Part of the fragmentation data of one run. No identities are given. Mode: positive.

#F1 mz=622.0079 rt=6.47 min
80.947|285,135.082|292,204.970|243,241.948|310,248.912|578,268.999|366,283.260|282,287.946|271,331.956|243,337.314|416,350.870|306,351.358|345,391.982|306,400.379|282,430.333|366,455.987|345,480.868|398,502.014|289,506.965|271,534.633|250,539.999|673,540.048|384,555.061|250,585.167|356,612.009|320,619.383|539,619.439|1000,620.447|500

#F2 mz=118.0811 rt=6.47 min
118.030|211,118.087|1000

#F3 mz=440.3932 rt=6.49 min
85.098|361,89.060|567,90.977|504,133.086|349,157.137|307,185.129|450,283.151|282,283.268|639,284.274|412,300.286|601,304.151|294,313.201|172,326.300|185,340.323|1000,341.327|260,354.433|382,357.238|470,365.196|269,367.296|618,368.933|428,369.334|269,371.222|311,389.897|336,392.864|336,418.844|260,421.113|277,421.286|218,433.190|193

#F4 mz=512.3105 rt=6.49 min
113.132|740,177.118|484,214.117|451,217.139|408,227.126|393,227.189|379,232.134|346,263.859|351,267.986|389,293.145|332,321.927|626,326.060|455,327.223|365,329.972|318,351.867|574,360.923|313,403.160|379,456.204|379,469.299|318,492.322|474,494.819|451,495.418|341,501.074|389,502.736|337,507.494|1000,507.995|692,509.304|635,510.756|375

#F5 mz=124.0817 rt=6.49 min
97.046|1000,112.880|1000

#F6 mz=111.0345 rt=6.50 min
87.000|719,88.006|1000

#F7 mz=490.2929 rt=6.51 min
134.901|201,162.998|440,177.112|320,177.160|98,225.170|310,240.170|462,243.862|380,267.091|266,289.102|397,292.125|125,304.228|190,320.076|913,330.207|386,373.062|652,384.349|538,403.022|429,407.845|587,428.841|652,431.119|304,431.845|353,441.736|315,442.718|717,446.284|304,478.312|255,480.327|337,487.301|456,487.358|1000,488.372|946

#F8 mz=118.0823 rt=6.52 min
100.022|1000

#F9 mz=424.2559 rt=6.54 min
90.059|579,159.120|559,173.118|724,175.062|276,195.067|388,239.151|572,302.899|592,318.873|395,324.327|1000,329.196|322,331.178|559,342.168|651,345.241|533,351.164|289,359.736|579,368.237|599,368.973|211,375.875|415,377.330|447,391.220|553,405.070|368,406.336|599,411.655|118,421.766|474,422.180|474,422.223|375

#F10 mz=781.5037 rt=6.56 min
123.069|566,155.086|734,197.133|559,198.122|587,237.186|580,299.003|616,303.124|545,313.281|511,341.131|504,367.268|616,391.224|671,414.987|657,433.911|489,449.059|895,508.363|504,556.759|482,572.805|678,619.600|762,630.441|587,652.731|489,653.411|525,670.933|650,680.708|965,715.793|1000,777.515|531,778.483|525,778.609|643,779.595|518

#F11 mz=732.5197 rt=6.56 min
162.121|927,177.117|525,184.075|664,227.055|861,227.161|877,238.100|533,263.204|828,275.108|656,345.069|607,377.791|845,379.215|508,428.489|639,431.376|615,442.330|623,509.009|590,519.197|804,566.336|566,585.236|533,593.749|664,601.315|820,602.240|861,620.711|590,676.076|574,701.046|558,715.512|1000,727.375|918,727.611|959,729.282|639

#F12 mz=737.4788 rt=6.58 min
133.082|750,145.084|669,181.156|419,183.102|473,199.103|534,216.022|615,251.093|433,302.075|568,327.301|439,344.831|602,379.307|439,398.088|446,450.674|520,495.482|656,529.303|439,559.747|676,566.768|554,575.237|514,582.776|487,586.463|548,595.770|487,609.183|1000,610.668|433,666.745|514,693.423|548,734.425|473,734.551|723,734.620|548

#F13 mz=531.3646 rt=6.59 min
177.167|539,199.125|577,205.120|370,243.114|476,248.153|409,263.242|433,293.001|385,312.101|438,339.175|414,357.200|289,367.776|380,369.200|308,372.241|404,385.228|289,386.218|289,387.195|322,400.308|327,460.205|289,471.302|385,486.192|423,493.196|553,498.494|380,507.506|1000,511.310|303,513.266|361,529.053|467,529.371|433,529.440|298

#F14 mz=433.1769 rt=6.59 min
85.103|568,165.058|383,177.112|401,186.058|364,189.163|494,227.201|772,229.937|574,255.238|407,258.994|549,270.151|790,282.113|475,283.129|500,314.937|469,321.302|648,351.233|376,362.721|654,363.920|420,370.886|420,380.171|846,387.255|636,395.170|414,396.160|426,397.163|642,397.222|401,413.186|661,414.227|389,415.190|1000,430.228|722

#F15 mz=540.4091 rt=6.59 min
101.013|289,111.075|366,175.105|457,177.109|664,213.224|302,224.868|431,225.108|306,257.918|203,268.004|397,283.266|978,301.275|293,302.273|241,320.871|332,340.324|1000,342.326|254,366.344|224,371.229|276,415.177|315,430.326|517,464.869|284,465.337|293,472.516|328,481.317|284,489.472|349,500.919|397,521.415|379,524.256|345,526.520|267

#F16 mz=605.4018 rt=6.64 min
133.088|462,180.115|1000,203.079|884,233.151|388,282.240|551,284.913|462,285.265|510,292.930|490,296.211|442,306.833|415,309.171|544,313.156|503,329.897|762,391.181|456,412.795|374,416.783|796,458.093|572,488.833|476,508.748|530,519.310|483,551.362|381,558.777|830,565.410|354,567.369|483,568.784|361,569.412|442,584.784|442,589.406|401

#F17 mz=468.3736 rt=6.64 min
133.085|110,162.007|65,177.115|152,213.226|53,257.248|84,283.177|120,283.275|50,349.392|43,353.374|56,378.354|74,412.285|50,420.822|47,450.851|41,451.362|1000,451.418|63,451.499|49,452.365|342,453.375|75,457.240|67

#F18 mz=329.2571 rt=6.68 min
81.065|72,93.068|123,103.039|150,107.083|94,109.097|102,121.105|349,122.100|158,123.114|162,129.058|52,135.117|66,137.128|186,139.111|137,149.128|64,153.165|81,163.148|170,219.210|617,229.101|96,237.219|1000,238.223|143,255.232|430,283.888|165,311.253|584,312.261|125,313.255|132,313.291|54,314.130|118,327.217|102,327.380|95

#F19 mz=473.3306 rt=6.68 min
107.090|118,125.093|833,185.141|637,192.182|725,238.997|951,287.728|235,298.262|715,313.319|1000,341.257|539,389.217|755,399.451|304,431.417|588,442.740|863,443.283|911,446.041|882,452.179|725,454.342|235,455.364|520

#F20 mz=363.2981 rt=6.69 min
177.114|264,195.122|1000,281.240|536,314.661|379,340.908|102,350.258|349,361.427|425

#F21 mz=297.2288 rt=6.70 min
179.141|1000,248.880|333,263.245|611

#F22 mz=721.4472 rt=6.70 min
133.081|449,145.070|812,184.112|594,207.143|406,216.914|418,270.180|455,293.210|521,301.159|546,337.204|503,353.231|564,377.266|515,497.243|412,501.276|715,504.406|667,519.307|564,527.959|479,528.649|551,547.292|364,615.650|636,642.739|370,651.429|424,662.056|551,669.716|418,670.159|485,680.378|442,685.802|437,719.381|497,719.436|1000

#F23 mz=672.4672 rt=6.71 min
89.054|50,103.074|54,155.104|41,159.113|46,162.108|49,205.121|40,221.029|41,227.202|1000,228.203|252,283.258|56,297.228|44,327.814|43,359.280|66,363.164|56,440.320|43,450.319|78,467.799|50,467.842|47,491.327|52,507.317|44,576.178|46,655.460|114,656.761|49

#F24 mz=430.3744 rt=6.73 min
183.135|81,245.103|111,274.057|75,308.131|111,311.294|1000,312.301|208,313.264|61,313.313|130,324.324|180,329.185|139,330.202|79,341.400|97,353.241|81,366.740|52,379.146|76,411.350|76,415.194|126,428.376|64,428.769|136

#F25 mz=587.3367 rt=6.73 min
133.090|179,191.167|205,219.133|193,225.124|153,227.202|745,229.129|227,263.154|196,267.164|167,283.256|143,287.999|200,291.074|141,332.159|200,332.766|250,366.685|174,391.293|341,409.181|153,416.760|191,421.179|196,421.263|220,439.081|162,457.214|169,475.229|484,524.786|138,569.363|150,583.238|208,584.432|1000,584.859|174,585.435|494

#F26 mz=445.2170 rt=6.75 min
131.001|89,277.208|136,285.860|98,309.284|69,311.315|106,316.096|76,325.163|96,333.129|95,339.352|74,373.163|143,379.204|57,390.186|89,411.362|117,427.341|50,442.385|125,443.335|1000,443.386|83

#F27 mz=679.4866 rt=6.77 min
351.249|1000,352.252|214,353.262|46

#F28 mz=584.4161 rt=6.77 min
103.073|46,158.996|47,183.175|61,200.029|49,227.201|1000,228.203|217,229.209|60,238.936|47,311.196|58,330.134|55,345.822|55,357.856|64,383.067|48,411.702|90,484.765|49,533.104|48,582.323|45

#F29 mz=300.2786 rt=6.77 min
123.081|190,171.144|345,207.173|348,245.222|215,246.239|215,275.258|247,283.259|149,284.265|241,296.982|158,297.313|161,298.348|1000

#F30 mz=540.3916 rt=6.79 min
133.124|44,227.200|1000,228.204|222,305.105|49,320.871|48,366.222|42,421.269|58,537.340|44

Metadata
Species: Homo sapiens
Acquired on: maXis
Clinical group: healthy
Material: facial skin swab
Method: C18 reverse phase, ESI positive, maXis
Extract: ethanol-water 1:1
Study: Shiseido skin samples
